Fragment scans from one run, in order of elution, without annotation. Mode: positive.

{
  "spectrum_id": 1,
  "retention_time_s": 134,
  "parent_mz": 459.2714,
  "peak_list": [
  {"mz": 124.0560, "intensity": 0.16},
  {"mz": 253.0582, "intensity": 0.22},
  {"mz": 269.1670, "intensity": 0.33},
  {"mz": 329.1931, "intensity": 0.45},
  {"mz": 361.1139, "intensity": 0.33},
  {"mz": 371.1173, "intensity": 0.47},
  {"mz": 387.2920, "intensity": 0.20},
  {"mz": 399.0398, "intensity": 0.37},
  {"mz": 403.3264, "intensity": 0.63},
  {"mz": 422.9808, "intensity": 0.26},
  {"mz": 424.4766, "intensity": 0.17},
  {"mz": 441.1384, "intensity": 0.81},
  {"mz": 442.2097, "intensity": 1.00},
  {"mz": 443.2602, "intensity": 0.32}
]
}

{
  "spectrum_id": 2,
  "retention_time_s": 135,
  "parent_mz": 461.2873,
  "peak_list": [
  {"mz": 255.0866, "intensity": 0.31},
  {"mz": 289.2474, "intensity": 0.57},
  {"mz": 303.1933, "intensity": 0.27},
  {"mz": 307.3197, "intensity": 0.43},
  {"mz": 321.3987, "intensity": 0.31},
  {"mz": 341.3427, "intensity": 0.23},
  {"mz": 387.1289, "intensity": 0.24},
  {"mz": 398.1966, "intensity": 0.29},
  {"mz": 401.0414, "intensity": 0.26},
  {"mz": 403.3740, "intensity": 0.32},
  {"mz": 416.2106, "intensity": 0.56},
  {"mz": 425.6503, "intensity": 0.33},
  {"mz": 443.1552, "intensity": 0.87},
  {"mz": 444.2813, "intensity": 1.00}
]
}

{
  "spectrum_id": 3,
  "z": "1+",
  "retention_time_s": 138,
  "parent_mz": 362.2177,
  "peak_list": [
  {"mz": 99.1389, "intensity": 0.13},
  {"mz": 111.1425, "intensity": 0.13},
  {"mz": 123.1387, "intensity": 0.10},
  {"mz": 157.1449, "intensity": 0.20},
  {"mz": 183.1465, "intensity": 0.07},
  {"mz": 232.2893, "intensity": 0.13},
  {"mz": 245.1035, "intensity": 0.06},
  {"mz": 265.0246, "intensity": 0.07},
  {"mz": 299.2658, "intensity": 0.11},
  {"mz": 302.3491, "intensity": 0.07},
  {"mz": 303.1519, "intensity": 0.09},
  {"mz": 317.2448, "intensity": 0.34},
  {"mz": 327.2423, "intensity": 0.10},
  {"mz": 345.0978, "intensity": 1.00}
]
}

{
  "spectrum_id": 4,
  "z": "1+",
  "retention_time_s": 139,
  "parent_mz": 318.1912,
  "peak_list": [
  {"mz": 95.0908, "intensity": 0.05},
  {"mz": 99.0788, "intensity": 0.09},
  {"mz": 113.0365, "intensity": 0.15},
  {"mz": 127.1280, "intensity": 0.05},
  {"mz": 137.0677, "intensity": 0.09},
  {"mz": 157.1278, "intensity": 0.18},
  {"mz": 169.1855, "intensity": 0.07},
  {"mz": 215.0674, "intensity": 0.06},
  {"mz": 258.9910, "intensity": 0.06},
  {"mz": 273.1447, "intensity": 0.13},
  {"mz": 276.8375, "intensity": 0.07},
  {"mz": 282.9834, "intensity": 0.17},
  {"mz": 300.1847, "intensity": 0.14},
  {"mz": 301.1358, "intensity": 1.00}
]
}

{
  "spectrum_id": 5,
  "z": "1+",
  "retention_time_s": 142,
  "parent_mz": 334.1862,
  "peak_list": [
  {"mz": 97.1052, "intensity": 0.49},
  {"mz": 109.1351, "intensity": 0.43},
  {"mz": 113.1168, "intensity": 0.60},
  {"mz": 157.0927, "intensity": 0.66},
  {"mz": 169.1276, "intensity": 0.58},
  {"mz": 171.1563, "intensity": 0.36},
  {"mz": 175.9886, "intensity": 0.55},
  {"mz": 187.2061, "intensity": 0.64},
  {"mz": 267.2552, "intensity": 0.43},
  {"mz": 289.2580, "intensity": 0.39},
  {"mz": 291.0202, "intensity": 0.37},
  {"mz": 299.2475, "intensity": 0.77},
  {"mz": 316.1295, "intensity": 1.00},
  {"mz": 317.2323, "intensity": 0.69}
]
}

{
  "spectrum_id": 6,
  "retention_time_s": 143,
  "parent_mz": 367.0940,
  "peak_list": [
  {"mz": 123.0880, "intensity": 0.04},
  {"mz": 191.1504, "intensity": 0.03},
  {"mz": 239.0613, "intensity": 0.02},
  {"mz": 249.0546, "intensity": 0.04},
  {"mz": 253.1920, "intensity": 0.03},
  {"mz": 255.2633, "intensity": 0.04},
  {"mz": 307.3033, "intensity": 0.06},
  {"mz": 308.9997, "intensity": 1.00},
  {"mz": 309.7291, "intensity": 0.03},
  {"mz": 323.3540, "intensity": 0.03},
  {"mz": 331.2953, "intensity": 0.06},
  {"mz": 340.0532, "intensity": 0.30},
  {"mz": 349.2094, "intensity": 0.34},
  {"mz": 349.9012, "intensity": 0.03}
]
}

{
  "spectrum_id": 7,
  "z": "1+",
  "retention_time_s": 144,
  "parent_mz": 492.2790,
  "peak_list": [
  {"mz": 153.1791, "intensity": 0.13},
  {"mz": 205.2046, "intensity": 0.19},
  {"mz": 217.1761, "intensity": 0.13},
  {"mz": 300.3582, "intensity": 0.12},
  {"mz": 349.3454, "intensity": 0.14},
  {"mz": 395.1883, "intensity": 0.19},
  {"mz": 405.2386, "intensity": 0.15},
  {"mz": 421.3001, "intensity": 0.16},
  {"mz": 433.1737, "intensity": 0.31},
  {"mz": 448.2125, "intensity": 0.18},
  {"mz": 449.0287, "intensity": 0.15},
  {"mz": 457.4801, "intensity": 0.25},
  {"mz": 474.9306, "intensity": 1.00},
  {"mz": 475.9156, "intensity": 0.43}
]
}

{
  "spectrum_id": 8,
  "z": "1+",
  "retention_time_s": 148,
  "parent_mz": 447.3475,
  "peak_list": [
  {"mz": 141.0548, "intensity": 0.62},
  {"mz": 149.0447, "intensity": 0.05},
  {"mz": 289.1710, "intensity": 1.00},
  {"mz": 307.1768, "intensity": 0.29},
  {"mz": 322.0545, "intensity": 0.03},
  {"mz": 327.1661, "intensity": 0.03},
  {"mz": 329.1512, "intensity": 0.03},
  {"mz": 366.9286, "intensity": 0.05},
  {"mz": 387.1159, "intensity": 0.04},
  {"mz": 402.4426, "intensity": 0.07},
  {"mz": 403.4366, "intensity": 0.03},
  {"mz": 429.2470, "intensity": 0.20},
  {"mz": 430.1997, "intensity": 0.11},
  {"mz": 431.1188, "intensity": 0.26}
]
}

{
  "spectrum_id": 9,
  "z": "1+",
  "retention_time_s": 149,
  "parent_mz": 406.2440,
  "peak_list": [
  {"mz": 127.1044, "intensity": 0.08},
  {"mz": 157.1873, "intensity": 0.09},
  {"mz": 167.0188, "intensity": 0.06},
  {"mz": 169.1611, "intensity": 0.07},
  {"mz": 206.1817, "intensity": 0.10},
  {"mz": 218.0266, "intensity": 0.06},
  {"mz": 276.2809, "intensity": 0.29},
  {"mz": 329.1906, "intensity": 0.09},
  {"mz": 343.2873, "intensity": 0.13},
  {"mz": 346.4016, "intensity": 0.15},
  {"mz": 361.2569, "intensity": 0.09},
  {"mz": 371.1809, "intensity": 0.08},
  {"mz": 388.3505, "intensity": 0.27},
  {"mz": 389.2079, "intensity": 1.00}
]
}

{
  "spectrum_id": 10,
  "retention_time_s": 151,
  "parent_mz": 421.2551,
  "peak_list": [
  {"mz": 138.1034, "intensity": 0.07},
  {"mz": 155.0089, "intensity": 0.09},
  {"mz": 291.3038, "intensity": 0.07},
  {"mz": 293.2275, "intensity": 0.11},
  {"mz": 303.3148, "intensity": 0.10},
  {"mz": 323.1131, "intensity": 0.12},
  {"mz": 357.1787, "intensity": 0.08},
  {"mz": 361.3066, "intensity": 0.11},
  {"mz": 376.3082, "intensity": 1.00},
  {"mz": 378.3880, "intensity": 0.09},
  {"mz": 385.2748, "intensity": 0.10},
  {"mz": 403.1565, "intensity": 0.72},
  {"mz": 404.2379, "intensity": 0.20},
  {"mz": 412.9453, "intensity": 0.09}
]
}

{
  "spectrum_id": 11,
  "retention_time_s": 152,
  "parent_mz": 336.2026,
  "peak_list": [
  {"mz": 111.8835, "intensity": 0.27},
  {"mz": 123.0856, "intensity": 0.29},
  {"mz": 147.1041, "intensity": 0.20},
  {"mz": 159.2077, "intensity": 0.21},
  {"mz": 161.0298, "intensity": 0.17},
  {"mz": 189.0524, "intensity": 0.13},
  {"mz": 223.1547, "intensity": 0.20},
  {"mz": 246.2199, "intensity": 0.13},
  {"mz": 265.2347, "intensity": 0.53},
  {"mz": 273.0808, "intensity": 0.16},
  {"mz": 293.2396, "intensity": 0.13},
  {"mz": 318.2922, "intensity": 1.00},
  {"mz": 319.1736, "intensity": 0.69},
  {"mz": 320.2167, "intensity": 0.22}
]
}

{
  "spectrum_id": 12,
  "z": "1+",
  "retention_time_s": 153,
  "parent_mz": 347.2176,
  "peak_list": [
  {"mz": 99.0690, "intensity": 0.22},
  {"mz": 109.1402, "intensity": 0.11},
  {"mz": 127.1007, "intensity": 0.18},
  {"mz": 171.1839, "intensity": 0.09},
  {"mz": 185.0662, "intensity": 0.19},
  {"mz": 213.0713, "intensity": 0.19},
  {"mz": 218.0906, "intensity": 0.17},
  {"mz": 243.1630, "intensity": 0.12},
  {"mz": 291.9088, "intensity": 0.09},
  {"mz": 303.2858, "intensity": 0.14},
  {"mz": 304.2014, "intensity": 0.11},
  {"mz": 313.1495, "intensity": 0.26},
  {"mz": 330.2318, "intensity": 0.37},
  {"mz": 331.2268, "intensity": 1.00}
]
}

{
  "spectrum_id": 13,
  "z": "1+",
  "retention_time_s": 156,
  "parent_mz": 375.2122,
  "peak_list": [
  {"mz": 113.1494, "intensity": 0.17},
  {"mz": 189.1491, "intensity": 0.09},
  {"mz": 214.0004, "intensity": 0.29},
  {"mz": 253.1631, "intensity": 0.11},
  {"mz": 270.3016, "intensity": 0.11},
  {"mz": 280.8373, "intensity": 0.10},
  {"mz": 300.0479, "intensity": 0.16},
  {"mz": 316.2234, "intensity": 0.12},
  {"mz": 331.2536, "intensity": 0.16},
  {"mz": 340.1821, "intensity": 0.16},
  {"mz": 357.1774, "intensity": 0.94},
  {"mz": 358.2290, "intensity": 1.00},
  {"mz": 358.9736, "intensity": 0.19},
  {"mz": 365.2222, "intensity": 0.12}
]
}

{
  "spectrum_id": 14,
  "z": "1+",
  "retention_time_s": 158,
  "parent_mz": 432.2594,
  "peak_list": [
  {"mz": 111.1334, "intensity": 0.08},
  {"mz": 113.0988, "intensity": 0.08},
  {"mz": 123.1068, "intensity": 0.07},
  {"mz": 127.0009, "intensity": 0.06},
  {"mz": 157.1455, "intensity": 0.06},
  {"mz": 171.0874, "intensity": 0.06},
  {"mz": 302.2744, "intensity": 0.10},
  {"mz": 335.1481, "intensity": 0.06},
  {"mz": 344.1975, "intensity": 0.06},
  {"mz": 369.1364, "intensity": 0.12},
  {"mz": 387.2518, "intensity": 0.19},
  {"mz": 397.2457, "intensity": 0.18},
  {"mz": 415.1097, "intensity": 1.00},
  {"mz": 415.9607, "intensity": 0.09}
]
}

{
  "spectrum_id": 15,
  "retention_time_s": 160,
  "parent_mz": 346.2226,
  "peak_list": [
  {"mz": 97.1094, "intensity": 0.09},
  {"mz": 146.1373, "intensity": 0.12},
  {"mz": 185.1060, "intensity": 0.08},
  {"mz": 202.1904, "intensity": 0.14},
  {"mz": 215.1190, "intensity": 0.11},
  {"mz": 241.1831, "intensity": 0.15},
  {"mz": 269.2296, "intensity": 0.09},
  {"mz": 283.1512, "intensity": 0.25},
  {"mz": 295.1587, "intensity": 0.32},
  {"mz": 300.2733, "intensity": 0.08},
  {"mz": 301.2523, "intensity": 0.30},
  {"mz": 328.1836, "intensity": 0.83},
  {"mz": 329.1975, "intensity": 1.00},
  {"mz": 336.1764, "intensity": 0.09}
]
}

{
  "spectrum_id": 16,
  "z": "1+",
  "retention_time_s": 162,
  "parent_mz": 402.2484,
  "peak_list": [
  {"mz": 123.1189, "intensity": 0.03},
  {"mz": 202.1337, "intensity": 0.26},
  {"mz": 325.2675, "intensity": 0.04},
  {"mz": 339.3090, "intensity": 0.07},
  {"mz": 357.2573, "intensity": 0.06},
  {"mz": 358.2704, "intensity": 0.02},
  {"mz": 366.3499, "intensity": 0.04},
  {"mz": 367.2056, "intensity": 0.07},
  {"mz": 383.3247, "intensity": 0.03},
  {"mz": 384.3288, "intensity": 0.24},
  {"mz": 385.2266, "intensity": 1.00},
  {"mz": 386.1270, "intensity": 0.03},
  {"mz": 393.4433, "intensity": 0.12},
  {"mz": 394.3929, "intensity": 0.02}
]
}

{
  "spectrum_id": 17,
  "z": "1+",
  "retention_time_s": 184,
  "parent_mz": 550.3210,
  "peak_list": [
  {"mz": 123.1291, "intensity": 0.16},
  {"mz": 157.0958, "intensity": 0.27},
  {"mz": 215.1750, "intensity": 0.12},
  {"mz": 420.3461, "intensity": 0.43},
  {"mz": 475.3111, "intensity": 0.11},
  {"mz": 483.3474, "intensity": 0.15},
  {"mz": 494.3216, "intensity": 0.14},
  {"mz": 499.2796, "intensity": 0.13},
  {"mz": 504.5575, "intensity": 0.13},
  {"mz": 515.1956, "intensity": 0.62},
  {"mz": 531.5923, "intensity": 0.18},
  {"mz": 532.4807, "intensity": 0.88},
  {"mz": 533.2666, "intensity": 1.00},
  {"mz": 541.6140, "intensity": 0.18}
]
}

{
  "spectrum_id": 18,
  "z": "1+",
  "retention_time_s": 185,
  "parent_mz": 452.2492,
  "peak_list": [
  {"mz": 97.0627, "intensity": 0.09},
  {"mz": 99.0174, "intensity": 0.14},
  {"mz": 111.0884, "intensity": 0.12},
  {"mz": 113.0276, "intensity": 0.20},
  {"mz": 123.1046, "intensity": 0.10},
  {"mz": 157.0594, "intensity": 0.09},
  {"mz": 396.2604, "intensity": 0.06},
  {"mz": 407.4309, "intensity": 0.10},
  {"mz": 417.3597, "intensity": 0.08},
  {"mz": 418.2412, "intensity": 0.09},
  {"mz": 433.3983, "intensity": 0.09},
  {"mz": 434.3568, "intensity": 0.37},
  {"mz": 435.3872, "intensity": 1.00},
  {"mz": 443.8478, "intensity": 0.23}
]
}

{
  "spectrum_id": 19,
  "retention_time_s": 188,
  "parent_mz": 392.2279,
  "peak_list": [
  {"mz": 97.0129, "intensity": 0.21},
  {"mz": 99.0833, "intensity": 0.24},
  {"mz": 109.0828, "intensity": 0.10},
  {"mz": 113.0089, "intensity": 0.26},
  {"mz": 115.0528, "intensity": 0.13},
  {"mz": 157.0740, "intensity": 0.22},
  {"mz": 195.1420, "intensity": 0.12},
  {"mz": 262.2380, "intensity": 0.13},
  {"mz": 290.2151, "intensity": 0.13},
  {"mz": 308.2041, "intensity": 0.13},
  {"mz": 357.1726, "intensity": 0.32},
  {"mz": 374.1871, "intensity": 1.00},
  {"mz": 375.1953, "intensity": 0.69},
  {"mz": 383.3649, "intensity": 0.22}
]
}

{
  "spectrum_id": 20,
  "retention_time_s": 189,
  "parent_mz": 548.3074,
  "peak_list": [
  {"mz": 123.0759, "intensity": 0.11},
  {"mz": 139.0821, "intensity": 0.06},
  {"mz": 153.1471, "intensity": 0.06},
  {"mz": 157.0599, "intensity": 0.10},
  {"mz": 169.0915, "intensity": 0.07},
  {"mz": 375.0743, "intensity": 0.20},
  {"mz": 418.3395, "intensity": 0.18},
  {"mz": 471.1549, "intensity": 0.07},
  {"mz": 473.1649, "intensity": 0.13},
  {"mz": 488.4203, "intensity": 0.09},
  {"mz": 503.2930, "intensity": 0.18},
  {"mz": 513.2802, "intensity": 0.38},
  {"mz": 530.4438, "intensity": 0.33},
  {"mz": 531.3088, "intensity": 1.00}
]
}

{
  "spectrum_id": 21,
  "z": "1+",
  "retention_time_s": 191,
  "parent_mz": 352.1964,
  "peak_list": [
  {"mz": 97.1223, "intensity": 0.17},
  {"mz": 99.1107, "intensity": 0.14},
  {"mz": 101.0795, "intensity": 0.10},
  {"mz": 111.0676, "intensity": 0.11},
  {"mz": 113.1190, "intensity": 0.20},
  {"mz": 121.1134, "intensity": 0.10},
  {"mz": 123.0269, "intensity": 0.13},
  {"mz": 131.1362, "intensity": 0.13},
  {"mz": 222.1258, "intensity": 0.22},
  {"mz": 278.1912, "intensity": 0.08},
  {"mz": 289.2548, "intensity": 0.16},
  {"mz": 317.2096, "intensity": 0.16},
  {"mz": 334.2747, "intensity": 1.00},
  {"mz": 335.2222, "intensity": 0.21}
]
}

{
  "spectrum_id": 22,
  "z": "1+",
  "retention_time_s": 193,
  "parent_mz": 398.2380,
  "peak_list": [
  {"mz": 123.1547, "intensity": 0.07},
  {"mz": 141.1432, "intensity": 0.06},
  {"mz": 160.1015, "intensity": 0.10},
  {"mz": 295.2191, "intensity": 0.25},
  {"mz": 329.1923, "intensity": 0.24},
  {"mz": 335.2685, "intensity": 0.06},
  {"mz": 338.3438, "intensity": 0.05},
  {"mz": 353.2333, "intensity": 0.38},
  {"mz": 362.4458, "intensity": 0.14},
  {"mz": 363.1924, "intensity": 1.00},
  {"mz": 366.2787, "intensity": 0.06},
  {"mz": 380.2318, "intensity": 0.77},
  {"mz": 381.2252, "intensity": 0.75},
  {"mz": 389.9782, "intensity": 0.23}
]
}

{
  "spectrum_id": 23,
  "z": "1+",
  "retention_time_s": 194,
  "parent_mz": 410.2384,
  "peak_list": [
  {"mz": 97.0709, "intensity": 0.13},
  {"mz": 99.1013, "intensity": 0.11},
  {"mz": 109.0893, "intensity": 0.09},
  {"mz": 113.1113, "intensity": 0.11},
  {"mz": 115.0667, "intensity": 0.07},
  {"mz": 123.0749, "intensity": 0.18},
  {"mz": 141.0673, "intensity": 0.14},
  {"mz": 329.1740, "intensity": 0.10},
  {"mz": 347.2523, "intensity": 0.09},
  {"mz": 374.2258, "intensity": 0.15},
  {"mz": 375.2274, "intensity": 0.14},
  {"mz": 391.4117, "intensity": 0.22},
  {"mz": 392.3015, "intensity": 1.00},
  {"mz": 393.3262, "intensity": 0.21}
]
}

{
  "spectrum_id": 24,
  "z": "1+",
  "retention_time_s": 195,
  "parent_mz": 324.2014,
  "peak_list": [
  {"mz": 123.1109, "intensity": 0.04},
  {"mz": 169.1349, "intensity": 0.03},
  {"mz": 180.1244, "intensity": 0.04},
  {"mz": 264.2895, "intensity": 0.04},
  {"mz": 265.2280, "intensity": 0.03},
  {"mz": 266.1865, "intensity": 0.03},
  {"mz": 278.1397, "intensity": 0.09},
  {"mz": 279.2474, "intensity": 0.13},
  {"mz": 288.2263, "intensity": 0.11},
  {"mz": 289.1572, "intensity": 0.28},
  {"mz": 292.2181, "intensity": 0.04},
  {"mz": 296.2728, "intensity": 0.11},
  {"mz": 306.1640, "intensity": 1.00},
  {"mz": 307.1510, "intensity": 0.20}
]
}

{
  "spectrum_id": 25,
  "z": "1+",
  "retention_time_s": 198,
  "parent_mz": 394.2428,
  "peak_list": [
  {"mz": 97.1278, "intensity": 0.07},
  {"mz": 99.0492, "intensity": 0.10},
  {"mz": 123.1440, "intensity": 0.10},
  {"mz": 125.1509, "intensity": 0.07},
  {"mz": 157.0702, "intensity": 0.07},
  {"mz": 209.1322, "intensity": 0.09},
  {"mz": 318.1899, "intensity": 0.24},
  {"mz": 331.2242, "intensity": 0.09},
  {"mz": 348.3495, "intensity": 0.08},
  {"mz": 358.3420, "intensity": 0.07},
  {"mz": 359.2663, "intensity": 0.09},
  {"mz": 375.4201, "intensity": 0.21},
  {"mz": 376.3127, "intensity": 1.00},
  {"mz": 377.2391, "intensity": 0.63}
]
}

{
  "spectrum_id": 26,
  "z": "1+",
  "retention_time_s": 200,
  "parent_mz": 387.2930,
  "peak_list": [
  {"mz": 97.0866, "intensity": 0.04},
  {"mz": 105.0791, "intensity": 1.00},
  {"mz": 109.0568, "intensity": 0.03},
  {"mz": 119.0626, "intensity": 0.07},
  {"mz": 127.0431, "intensity": 0.14},
  {"mz": 145.0290, "intensity": 0.05},
  {"mz": 203.1052, "intensity": 0.03},
  {"mz": 233.0703, "intensity": 0.06},
  {"mz": 245.0451, "intensity": 0.04},
  {"mz": 263.0969, "intensity": 0.14},
  {"mz": 265.1106, "intensity": 0.08},
  {"mz": 281.0809, "intensity": 0.37},
  {"mz": 369.1853, "intensity": 0.08},
  {"mz": 370.1996, "intensity": 0.04}
]
}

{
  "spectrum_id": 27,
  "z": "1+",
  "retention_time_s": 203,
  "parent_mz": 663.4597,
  "peak_list": [
  {"mz": 97.0646, "intensity": 0.02},
  {"mz": 99.0440, "intensity": 0.02},
  {"mz": 99.0804, "intensity": 0.02},
  {"mz": 103.0390, "intensity": 0.04},
  {"mz": 133.0862, "intensity": 0.06},
  {"mz": 199.1332, "intensity": 0.10},
  {"mz": 200.1366, "intensity": 0.06},
  {"mz": 327.0784, "intensity": 0.03},
  {"mz": 383.1412, "intensity": 0.26},
  {"mz": 396.2704, "intensity": 0.02},
  {"mz": 439.2037, "intensity": 0.96},
  {"mz": 495.2664, "intensity": 1.00},
  {"mz": 550.3972, "intensity": 0.02},
  {"mz": 551.3299, "intensity": 0.20}
]
}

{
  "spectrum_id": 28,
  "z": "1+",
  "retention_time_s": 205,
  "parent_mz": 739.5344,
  "peak_list": [
  {"mz": 265.2667, "intensity": 0.13},
  {"mz": 285.2212, "intensity": 0.04},
  {"mz": 292.1841, "intensity": 0.17},
  {"mz": 303.2950, "intensity": 0.07},
  {"mz": 346.2689, "intensity": 0.14},
  {"mz": 364.2604, "intensity": 0.79},
  {"mz": 401.2441, "intensity": 0.04},
  {"mz": 419.3486, "intensity": 0.04},
  {"mz": 475.4000, "intensity": 0.11},
  {"mz": 603.6408, "intensity": 0.16},
  {"mz": 679.4566, "intensity": 0.69},
  {"mz": 704.5496, "intensity": 0.06},
  {"mz": 721.6327, "intensity": 0.18},
  {"mz": 722.5133, "intensity": 1.00}
]
}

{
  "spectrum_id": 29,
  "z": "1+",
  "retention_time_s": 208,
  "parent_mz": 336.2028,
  "peak_list": [
  {"mz": 101.1377, "intensity": 0.03},
  {"mz": 123.1199, "intensity": 0.04},
  {"mz": 157.1660, "intensity": 0.02},
  {"mz": 234.1868, "intensity": 0.05},
  {"mz": 245.0547, "intensity": 0.02},
  {"mz": 251.1942, "intensity": 0.04},
  {"mz": 252.2687, "intensity": 0.24},
  {"mz": 261.1814, "intensity": 0.02},
  {"mz": 276.2929, "intensity": 0.01},
  {"mz": 292.3495, "intensity": 0.03},
  {"mz": 301.2852, "intensity": 0.04},
  {"mz": 308.2890, "intensity": 0.06},
  {"mz": 318.2511, "intensity": 1.00},
  {"mz": 319.1879, "intensity": 0.13}
]
}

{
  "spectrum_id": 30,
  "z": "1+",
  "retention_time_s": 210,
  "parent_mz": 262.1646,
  "peak_list": [
  {"mz": 91.0800, "intensity": 0.05},
  {"mz": 98.0598, "intensity": 0.07},
  {"mz": 126.0400, "intensity": 0.04},
  {"mz": 138.0918, "intensity": 0.04},
  {"mz": 140.1070, "intensity": 0.04},
  {"mz": 149.0597, "intensity": 0.08},
  {"mz": 159.8423, "intensity": 0.04},
  {"mz": 194.8447, "intensity": 0.04},
  {"mz": 202.1205, "intensity": 0.05},
  {"mz": 217.1187, "intensity": 0.12},
  {"mz": 219.1381, "intensity": 0.07},
  {"mz": 244.1679, "intensity": 0.07},
  {"mz": 262.1628, "intensity": 1.00}
]
}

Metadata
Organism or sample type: Homo sapiens
Mass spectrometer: LTQ Orbitrap Velos
This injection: time: 48 h; material: primary human microvascular endothelial cells; extract: MPLEx chloroform phase (lipids); method: lipidomics, positive mode, HSS T3 column, LTQ Orbitrap Velos; treatment: mock infection
Dataset: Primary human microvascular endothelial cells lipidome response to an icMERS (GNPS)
